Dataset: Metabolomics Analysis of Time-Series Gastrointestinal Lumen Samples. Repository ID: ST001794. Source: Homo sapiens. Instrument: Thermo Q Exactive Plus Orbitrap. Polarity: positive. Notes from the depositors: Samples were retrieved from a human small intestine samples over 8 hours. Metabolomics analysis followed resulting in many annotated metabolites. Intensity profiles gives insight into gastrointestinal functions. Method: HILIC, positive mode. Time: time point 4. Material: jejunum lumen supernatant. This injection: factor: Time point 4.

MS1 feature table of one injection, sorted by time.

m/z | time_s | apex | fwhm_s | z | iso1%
101.079 | 2 | 6.8e5 | 1 | - | -
88.112 | 5 | 8.7e5 | 8 | - | -
61.040 | 5 | 6.7e5 | 3 | - | -
214.151 | 6 | 3.5e5 | 3 | - | -
101.079 | 7 | 6.8e5 | 6 | - | -
214.150 | 7 | 3.9e5 | 2 | - | -
77.039 | 8 | 1.8e6 | 2 | - | -
102.128 | 10 | 1.4e6 | 3 | - | -
60.045 | 10 | 8.8e5 | 1 | - | -
88.112 | 11 | 8.8e5 | 4 | - | -
102.128 | 12 | 1.4e6 | 1 | - | -
61.040 | 13 | 5.5e5 | 3 | - | -
88.112 | 14 | 8.3e5 | 3 | - | -
214.149 | 14 | 5.1e5 | 3 | - | -
77.039 | 16 | 1.8e6 | 1 | 1 | 8
88.112 | 16 | 9.1e5 | 2 | - | -
101.079 | 16 | 6.5e5 | 3 | - | -
61.040 | 16 | 5.8e5 | 6 | - | -
74.097 | 16 | 2.6e6 | 1 | - | -
72.081 | 16 | 2.5e5 | 14 | - | -
77.039 | 16 | 1.6e6 | 3 | 1 | 9
123.100 | 17 | 9.0e5 | 9 | - | -
197.167 | 17 | 2.7e5 | 2 | - | -
198.181 | 18 | 2.3e5 | 3 | - | -
102.128 | 19 | 1.4e6 | 8 | - | -
88.112 | 19 | 9.3e5 | 3 | - | -
214.033 | 19 | 7.0e5 | 9 | - | -
61.040 | 20 | 5.9e5 | 4 | - | -
77.039 | 20 | 2.1e6 | 4 | - | -
214.149 | 20 | 6.4e5 | 2 | - | -
60.045 | 20 | 8.1e5 | 6 | - | -
214.030 | 20 | 4.6e5 | 2 | - | -
101.079 | 22 | 6.5e5 | 5 | - | -
141.001 | 22 | 2.6e6 | 2 | - | -
163.133 | 22 | 1.1e6 | 18 | - | -
214.150 | 22 | 4.5e5 | 1 | - | -
60.045 | 23 | 8.2e5 | 3 | - | -
92.037 | 23 | 3.6e5 | 3 | - | -
124.087 | 23 | 2.9e5 | 12 | - | -
214.030 | 24 | 4.2e5 | 2 | - | -
72.081 | 24 | 2.3e5 | 4 | - | -
74.097 | 25 | 2.6e6 | 2 | - | -
101.079 | 25 | 6.0e5 | 2 | - | -
88.112 | 25 | 8.7e5 | 3 | - | -
214.145 | 27 | 4.6e5 | 3 | - | -
77.039 | 27 | 1.9e6 | 4 | 1 | 6
61.040 | 27 | 6.2e5 | 8 | - | -
141.001 | 27 | 2.6e6 | 10 | - | -
102.128 | 29 | 1.4e6 | 5 | - | -
214.030 | 29 | 5.7e5 | 3 | - | -
77.039 | 29 | 2.0e6 | 4 | - | -
214.147 | 29 | 6.3e5 | 11 | - | -
214.035 | 29 | 4.7e5 | 3 | - | -
95.049 | 30 | 4.0e5 | 2 | - | -
102.128 | 30 | 1.3e6 | 4 | - | -
135.102 | 30 | 8.5e5 | 31 | - | -
88.112 | 30 | 8.4e5 | 1 | - | -
101.080 | 31 | 5.1e5 | 1 | - | -
72.081 | 31 | 2.3e5 | 57 | - | -
60.045 | 31 | 8.3e5 | 2 | 1 | 3
101.079 | 31 | 6.8e5 | 7 | - | -
77.039 | 32 | 1.5e6 | 1 | - | -
88.112 | 33 | 9.3e5 | 4 | - | -
77.039 | 34 | 1.7e6 | 2 | 1 | 7
74.097 | 35 | 2.4e6 | 4 | - | -
214.145 | 35 | 5.1e5 | 1 | - | -
123.100 | 35 | 7.4e5 | 1 | - | -
88.112 | 35 | 8.4e5 | 2 | - | -
119.069 | 36 | 3.0e5 | 201 | - | -
163.133 | 36 | 1.1e6 | 5 | - | -
123.100 | 36 | 7.8e5 | 1 | - | -
101.079 | 36 | 6.6e5 | 5 | - | -
214.034 | 37 | 5.0e5 | 3 | - | -
60.045 | 37 | 1.0e6 | 3 | - | -
124.087 | 38 | 3.2e5 | 7 | - | -
74.097 | 38 | 2.5e6 | 5 | - | -
102.128 | 39 | 1.4e6 | 8 | - | -
88.112 | 39 | 8.4e5 | 2 | - | -
214.030 | 39 | 5.6e5 | 2 | - | -
163.133 | 39 | 1.1e6 | 5 | - | -
214.151 | 39 | 2.5e5 | 3 | - | -
123.100 | 40 | 8.3e5 | 3 | - | -
74.097 | 41 | 2.5e6 | 4 | - | -
88.112 | 41 | 8.9e5 | 6 | - | -
101.079 | 41 | 5.8e5 | 2 | - | -
214.147 | 42 | 6.2e5 | 7 | 1 | 12
77.039 | 42 | 1.8e6 | 5 | 1 | 8
102.128 | 43 | 1.3e6 | 2 | - | -
214.036 | 43 | 4.2e5 | 2 | - | -
123.100 | 43 | 8.9e5 | 11 | - | -
61.040 | 44 | 6.1e5 | 6 | - | -
214.102 | 45 | 1.2e6 | 160 | 1 | 9
214.033 | 45 | 6.1e5 | 3 | 1 | 11
102.128 | 45 | 1.3e6 | 2 | - | -
214.149 | 45 | 5.9e5 | 2 | - | -
141.001 | 46 | 2.6e6 | 15 | - | -
77.039 | 46 | 1.9e6 | 3 | 1 | 8
88.112 | 46 | 8.2e5 | 2 | - | -
102.128 | 47 | 1.4e6 | 3 | - | -
77.039 | 48 | 1.6e6 | 2 | - | -
214.146 | 48 | 5.8e5 | 3 | - | -
60.045 | 48 | 9.3e5 | 6 | - | -
92.037 | 48 | 3.9e5 | 1 | - | -
163.133 | 49 | 1.1e6 | 15 | - | -
214.033 | 49 | 6.3e5 | 21 | - | -
214.144 | 49 | 4.7e5 | 1 | - | -
102.128 | 50 | 1.4e6 | 4 | - | -
214.150 | 50 | 4.0e5 | 2 | - | -
77.039 | 51 | 1.6e6 | 1 | - | -
491.293 | 52 | 5.1e5 | 2 | 1 | 34
536.351 | 53 | 2.7e5 | 2 | 1 | 45
74.097 | 53 | 2.6e6 | 3 | - | -
88.112 | 53 | 9.5e5 | 10 | - | -
77.039 | 55 | 1.8e6 | 4 | 1 | 7
141.001 | 55 | 2.6e6 | 68 | - | -
124.087 | 55 | 3.9e5 | 24 | - | -
74.097 | 55 | 2.4e6 | 2 | - | -
214.149 | 55 | 5.5e5 | 8 | - | -
123.100 | 55 | 8.2e5 | 16 | - | -
758.223 | 56 | 1.0e6 | 2 | 1 | 76
832.242 | 56 | 4.3e5 | 2 | 1 | 77
77.039 | 57 | 1.4e6 | 3 | - | -
214.145 | 57 | 4.3e5 | 3 | - | -
647.461 | 57 | 4.3e5 | 2 | 1 | 45
685.437 | 57 | 3.1e5 | 2 | 1 | 45
391.285 | 58 | 6.7e5 | 2 | 1 | 28
436.343 | 58 | 3.5e5 | 2 | 1 | 18
356.280 | 58 | 2.4e5 | 2 | - | -
554.177 | 58 | 2.5e5 | 2 | - | -
287.223 | 59 | 3.8e5 | 2 | - | -
304.249 | 59 | 2.2e5 | 2 | - | -
332.280 | 59 | 2.2e5 | 2 | - | -
74.097 | 59 | 2.2e6 | 10 | - | -
279.160 | 59 | 2.2e6 | 2 | 1 | 17
149.024 | 59 | 1.3e6 | 2 | 1 | 8
102.128 | 59 | 1.3e6 | 6 | - | -
314.306 | 59 | 3.3e5 | 2 | - | -
273.207 | 59 | 2.8e5 | 2 | - | -
283.264 | 59 | 2.8e5 | 2 | - | -
324.218 | 60 | 9.8e5 | 2 | 1 | 21
269.248 | 60 | 9.6e5 | 2 | 1 | 15
231.160 | 60 | 6.5e5 | 2 | - | -
241.217 | 60 | 5.5e5 | 2 | - | -
255.232 | 60 | 5.1e5 | 2 | - | -
286.275 | 60 | 3.7e5 | 2 | - | -
300.291 | 60 | 2.4e5 | 2 | - | -
227.201 | 60 | 1.5e6 | 2 | 1 | 13
88.112 | 60 | 8.9e5 | 7 | - | -
308.259 | 60 | 4.5e5 | 2 | - | -
293.248 | 60 | 4.5e5 | 2 | - | -
336.291 | 60 | 4.1e5 | 3 | - | -
273.171 | 60 | 3.6e5 | 2 | - | -
272.259 | 60 | 3.6e5 | 2 | - | -
115.076 | 60 | 3.5e5 | 2 | - | -
318.228 | 60 | 3.2e5 | 2 | - | -
302.234 | 60 | 2.6e5 | 2 | - | -
267.173 | 60 | 2.2e6 | 2 | 1 | 14
304.176 | 60 | 8.6e5 | 2 | - | -
101.079 | 60 | 5.9e5 | 13 | - | -
312.231 | 60 | 4.9e5 | 2 | - | -
244.228 | 60 | 4.6e5 | 2 | - | -
213.185 | 60 | 4.4e5 | 2 | - | -
290.197 | 60 | 4.3e5 | 2 | - | -
113.060 | 60 | 3.5e5 | 2 | - | -
304.213 | 60 | 2.7e5 | 2 | - | -
342.265 | 60 | 2.5e5 | 2 | - | -
292.176 | 61 | 1.7e6 | 2 | 1 | 13
368.280 | 61 | 1.4e6 | 2 | 1 | 21
307.228 | 61 | 9.5e5 | 2 | 1 | 22
352.285 | 61 | 8.4e5 | 2 | 1 | 19
291.233 | 61 | 7.9e5 | 3 | 1 | 21
324.254 | 61 | 7.2e5 | 2 | 1 | 17
265.217 | 61 | 5.9e5 | 2 | - | -
289.217 | 61 | 5.1e5 | 3 | 1 | 19
245.139 | 61 | 4.8e5 | 2 | - | -
262.166 | 61 | 4.6e5 | 2 | - | -
237.186 | 61 | 3.8e5 | 2 | - | -
276.145 | 61 | 3.6e5 | 2 | - | -
199.170 | 61 | 3.4e5 | 2 | - | -
215.128 | 61 | 3.3e5 | 2 | - | -
253.181 | 61 | 3.3e5 | 2 | - | -
320.208 | 61 | 3.3e5 | 2 | - | -
273.222 | 61 | 2.8e5 | 4 | 1 | 24
185.118 | 61 | 2.7e5 | 5 | - | -
306.192 | 61 | 2.5e5 | 2 | - | -
329.006 | 61 | 2.4e5 | 2 | - | -
340.249 | 61 | 2.5e6 | 2 | 1 | 20
306.301 | 61 | 1.2e6 | 2 | 1 | 21
289.274 | 61 | 9.7e5 | 2 | 1 | 14
278.160 | 61 | 7.3e5 | 2 | - | -
205.087 | 61 | 5.2e5 | 3 | - | -
334.332 | 61 | 3.9e5 | 2 | - | -
201.112 | 61 | 3.6e5 | 1 | - | -
380.117 | 62 | 1.4e6 | 3 | 1 | 16
248.150 | 62 | 6.6e5 | 2 | - | -
277.129 | 62 | 4.8e5 | 2 | - | -
169.123 | 62 | 4.7e5 | 5 | - | -
275.259 | 62 | 4.5e5 | 3 | - | -
230.176 | 62 | 3.8e5 | 3 | 1 | 12
285.043 | 62 | 3.6e5 | 2 | - | -
322.187 | 62 | 2.9e5 | 2 | - | -
213.149 | 62 | 2.5e5 | 2 | - | -
300.160 | 62 | 2.4e5 | 2 | - | -
195.138 | 62 | 2.4e5 | 3 | - | -
294.155 | 62 | 2.2e5 | 2 | - | -
675.678 | 62 | 9.5e5 | 2 | 1 | 49
320.244 | 62 | 9.2e5 | 2 | - | -
326.270 | 62 | 8.3e5 | 2 | 1 | 24
123.117 | 62 | 6.8e5 | 6 | 1 | 10
171.102 | 62 | 3.9e5 | 3 | - | -
107.086 | 62 | 3.5e5 | 7 | - | -
408.310 | 62 | 2.9e5 | 2 | - | -
254.212 | 62 | 2.8e5 | 3 | - | -
384.312 | 62 | 2.8e5 | 1 | - | -
233.012 | 62 | 2.8e5 | 2 | - | -
261.243 | 62 | 2.7e5 | 3 | - | -
278.270 | 62 | 2.4e5 | 2 | - | -
350.327 | 62 | 2.4e5 | 3 | - | -
183.102 | 62 | 2.3e5 | 4 | - | -
244.191 | 63 | 2.5e6 | 2 | 1 | 14
292.285 | 63 | 1.3e6 | 2 | 1 | 17
208.170 | 63 | 1.2e6 | 2 | 1 | 12
209.154 | 63 | 9.9e5 | 4 | 1 | 12
398.327 | 63 | 9.4e5 | 2 | 1 | 25
60.045 | 63 | 8.2e5 | 4 | - | -
107.070 | 63 | 6.9e5 | 3 | - | -
249.207 | 63 | 6.3e5 | 2 | - | -
191.143 | 63 | 4.6e5 | 2 | - | -
227.128 | 63 | 4.4e5 | 2 | - | -
336.327 | 63 | 3.8e5 | 2 | 1 | 28
173.133 | 63 | 3.4e5 | 2 | - | -
209.178 | 63 | 3.0e5 | 2 | - | -
95.086 | 63 | 3.0e5 | 5 | - | -
227.165 | 63 | 2.8e5 | 5 | - | -
408.369 | 63 | 2.6e5 | 2 | - | -
434.291 | 63 | 2.5e5 | 2 | 1 | 31
310.311 | 63 | 2.5e5 | 3 | - | -
121.065 | 63 | 2.5e5 | 3 | - | -
111.081 | 63 | 2.3e5 | 3 | - | -
585.271 | 63 | 2.5e6 | 2 | 1 | 30
192.139 | 63 | 2.3e6 | 2 | 1 | 14
584.264 | 63 | 1.6e6 | 2 | - | -
288.254 | 63 | 4.9e5 | 2 | - | -
397.296 | 63 | 4.8e5 | 2 | - | -
299.140 | 63 | 3.9e5 | 2 | - | -
354.337 | 63 | 3.7e5 | 2 | - | -
167.107 | 63 | 3.1e5 | 3 | - | -
202.144 | 63 | 2.8e5 | 3 | - | -
394.354 | 63 | 2.7e5 | 3 | - | -
247.155 | 64 | 1.7e6 | 2 | 1 | 15
264.181 | 64 | 1.2e6 | 2 | 1 | 11
308.280 | 64 | 9.8e5 | 2 | - | -
239.128 | 64 | 9.2e5 | 2 | - | -
163.076 | 64 | 7.0e5 | 2 | - | -
291.254 | 64 | 5.1e5 | 2 | - | -
95.049 | 64 | 4.6e5 | 47 | - | -
214.144 | 64 | 4.4e5 | 6 | - | -
442.354 | 64 | 4.4e5 | 2 | 1 | 35
305.212 | 64 | 4.2e5 | 3 | - | -
219.196 | 64 | 3.6e5 | 2 | - | -
223.170 | 64 | 3.2e5 | 4 | - | -
306.192 | 64 | 3.1e5 | 2 | - | -
384.275 | 64 | 2.9e5 | 2 | - | -
323.222 | 64 | 2.6e5 | 3 | - | -
123.081 | 64 | 2.5e5 | 4 | - | -
321.207 | 64 | 2.5e5 | 2 | - | -
188.128 | 64 | 2.4e5 | 3 | - | -
466.411 | 64 | 2.4e5 | 2 | - | -
380.338 | 64 | 2.4e5 | 2 | - | -
452.395 | 64 | 2.3e5 | 2 | - | -
292.212 | 64 | 2.3e5 | 2 | - | -
77.039 | 64 | 1.4e6 | 11 | - | -
332.280 | 64 | 1.0e6 | 2 | 1 | 23
217.107 | 64 | 6.8e5 | 2 | - | -
191.180 | 64 | 6.1e5 | 2 | - | -
360.312 | 64 | 3.6e5 | 2 | - | -
234.134 | 64 | 3.5e5 | 4 | - | -
284.186 | 64 | 3.0e5 | 2 | - | -
438.380 | 64 | 2.9e5 | 2 | - | -
297.243 | 64 | 2.9e5 | 2 | - | -
135.117 | 64 | 2.8e5 | 3 | - | -
358.133 | 64 | 2.6e5 | 2 | - | -
294.265 | 64 | 2.3e5 | 2 | - | -
170.118 | 64 | 2.3e5 | 3 | - | -
424.364 | 65 | 3.0e5 | 2 | - | -
157.123 | 65 | 2.9e5 | 2 | - | -
136.022 | 65 | 1.0e6 | 2 | - | -
295.228 | 65 | 8.5e5 | 2 | - | -
88.112 | 65 | 8.4e5 | 2 | - | -
235.155 | 65 | 7.5e5 | 2 | - | -
274.144 | 65 | 7.0e5 | 2 | 1 | 21
376.307 | 65 | 6.3e5 | 2 | 1 | 24
101.060 | 65 | 4.8e5 | 3 | - | -
221.139 | 65 | 4.8e5 | 2 | - | -
340.285 | 65 | 4.1e5 | 2 | - | -
238.166 | 65 | 3.5e5 | 2 | - | -
252.181 | 65 | 3.0e5 | 2 | - | -
376.083 | 65 | 2.7e5 | 2 | - | -
502.375 | 66 | 1.8e6 | 2 | 1 | 33
422.375 | 66 | 8.6e5 | 2 | 1 | 26
183.139 | 66 | 5.1e5 | 2 | - | -
217.163 | 66 | 4.3e5 | 3 | - | -
225.149 | 66 | 3.7e5 | 5 | 1 | 23
293.212 | 66 | 2.6e5 | 2 | - | -
73.065 | 66 | 6.5e5 | 1 | - | -
200.201 | 66 | 3.3e5 | 3 | - | -
214.037 | 66 | 2.2e5 | 5 | - | -
74.097 | 67 | 2.2e6 | 9 | - | -
224.186 | 67 | 2.2e6 | 2 | 1 | 9
131.107 | 67 | 1.1e6 | 2 | - | -
252.218 | 67 | 8.3e5 | 2 | - | -
60.045 | 67 | 7.4e5 | 2 | - | -
315.135 | 67 | 4.7e5 | 3 | - | -
257.223 | 67 | 4.2e5 | 2 | - | -
333.145 | 67 | 3.1e5 | 3 | - | -
540.448 | 67 | 2.9e5 | 1 | - | -
211.134 | 67 | 2.8e5 | 7 | - | -
172.170 | 67 | 8.6e5 | 2 | - | -
546.401 | 67 | 6.0e5 | 2 | 1 | 41
263.082 | 67 | 5.8e5 | 2 | - | -
149.060 | 67 | 5.2e5 | 2 | - | -
180.102 | 67 | 4.9e5 | 3 | - | -
124.087 | 67 | 3.9e5 | 7 | - | -
240.181 | 67 | 3.3e5 | 2 | - | -
211.097 | 67 | 3.3e5 | 2 | - | -
163.133 | 68 | 2.5e6 | 3 | 1 | 8
88.112 | 68 | 8.1e5 | 4 | - | -
180.160 | 68 | 4.6e5 | 3 | - | -
273.254 | 68 | 1.1e6 | 2 | 1 | 15
460.271 | 68 | 2.4e5 | 4 | 1 | 35
334.203 | 69 | 2.9e5 | 2 | - | -
149.118 | 69 | 6.0e5 | 2 | - | -
432.239 | 69 | 5.1e5 | 3 | 1 | 31
311.186 | 69 | 4.9e5 | 2 | 1 | 20
356.244 | 69 | 4.3e5 | 2 | - | -
357.279 | 69 | 2.9e5 | 2 | - | -
590.427 | 69 | 2.5e5 | 2 | - | -
300.218 | 69 | 2.5e5 | 2 | - | -
102.128 | 69 | 1.2e6 | 1 | - | -
214.180 | 69 | 6.8e5 | 3 | 1 | 16
214.145 | 69 | 5.0e5 | 2 | - | -
102.092 | 69 | 4.8e5 | 3 | - | -
191.128 | 69 | 4.6e5 | 2 | - | -
404.208 | 69 | 3.9e5 | 2 | - | -
208.155 | 69 | 3.1e5 | 2 | - | -
387.181 | 69 | 2.5e5 | 2 | - | -
183.102 | 70 | 7.1e5 | 3 | 1 | 9
246.171 | 70 | 5.1e5 | 3 | 1 | 14
218.139 | 70 | 3.6e5 | 3 | - | -
214.036 | 70 | 3.2e5 | 3 | - | -
336.239 | 71 | 7.8e5 | 2 | 1 | 18
200.165 | 71 | 7.4e5 | 3 | - | -
123.117 | 71 | 4.3e5 | 3 | - | -
245.223 | 71 | 2.3e5 | 3 | - | -
107.086 | 71 | 2.2e5 | 2 | - | -
77.039 | 71 | 1.4e6 | 3 | - | -
102.128 | 71 | 1.2e6 | 5 | - | -
283.097 | 71 | 8.1e5 | 2 | - | -
210.007 | 71 | 6.2e5 | 2 | - | -
113.024 | 71 | 4.3e5 | 2 | - | -
126.055 | 71 | 3.2e5 | 2 | - | -
260.021 | 71 | 3.2e5 | 2 | - | -
130.050 | 71 | 2.6e5 | 2 | - | -
274.202 | 71 | 2.5e5 | 3 | - | -
251.186 | 72 | 2.4e6 | 2 | 1 | 11
336.076 | 72 | 1.8e6 | 2 | - | -
341.031 | 72 | 2.5e5 | 2 | - | -
364.107 | 72 | 2.3e5 | 2 | - | -
227.165 | 72 | 8.4e5 | 3 | 1 | 18
290.233 | 72 | 4.3e5 | 3 | - | -
209.154 | 72 | 4.1e5 | 3 | - | -
224.150 | 72 | 2.7e5 | 3 | - | -
340.086 | 72 | 2.2e5 | 2 | - | -
363.263 | 73 | 3.6e5 | 2 | - | -
394.133 | 73 | 2.5e5 | 3 | - | -
111.092 | 73 | 1.6e6 | 2 | - | -
152.128 | 73 | 1.1e6 | 2 | - | -
60.045 | 73 | 7.9e5 | 3 | - | -
73.065 | 73 | 7.2e5 | 2 | - | -
89.060 | 73 | 7.1e5 | 3 | - | -
196.119 | 73 | 5.1e5 | 2 | - | -
179.092 | 73 | 2.9e5 | 2 | - | -
101.079 | 74 | 1.1e6 | 25 | - | -
155.107 | 74 | 3.0e5 | 3 | - | -
172.134 | 74 | 2.0e6 | 3 | 1 | 11
186.149 | 74 | 5.8e5 | 4 | - | -
240.145 | 74 | 5.6e5 | 2 | - | -
217.192 | 74 | 5.1e5 | 3 | - | -
109.101 | 74 | 4.4e5 | 3 | - | -
223.118 | 74 | 3.6e5 | 2 | - | -
94.065 | 74 | 3.3e5 | 2 | - | -
319.191 | 74 | 2.7e5 | 2 | - | -
179.128 | 74 | 2.4e5 | 2 | - | -
94.065 | 75 | 1.5e6 | 2 | 1 | 5
74.097 | 75 | 2.2e6 | 2 | - | -
102.128 | 75 | 1.2e6 | 2 | - | -
60.045 | 75 | 7.7e5 | 4 | - | -
214.144 | 75 | 3.3e5 | 6 | - | -
313.238 | 75 | 2.8e5 | 2 | - | -
80.050 | 76 | 8.0e5 | 3 | - | -
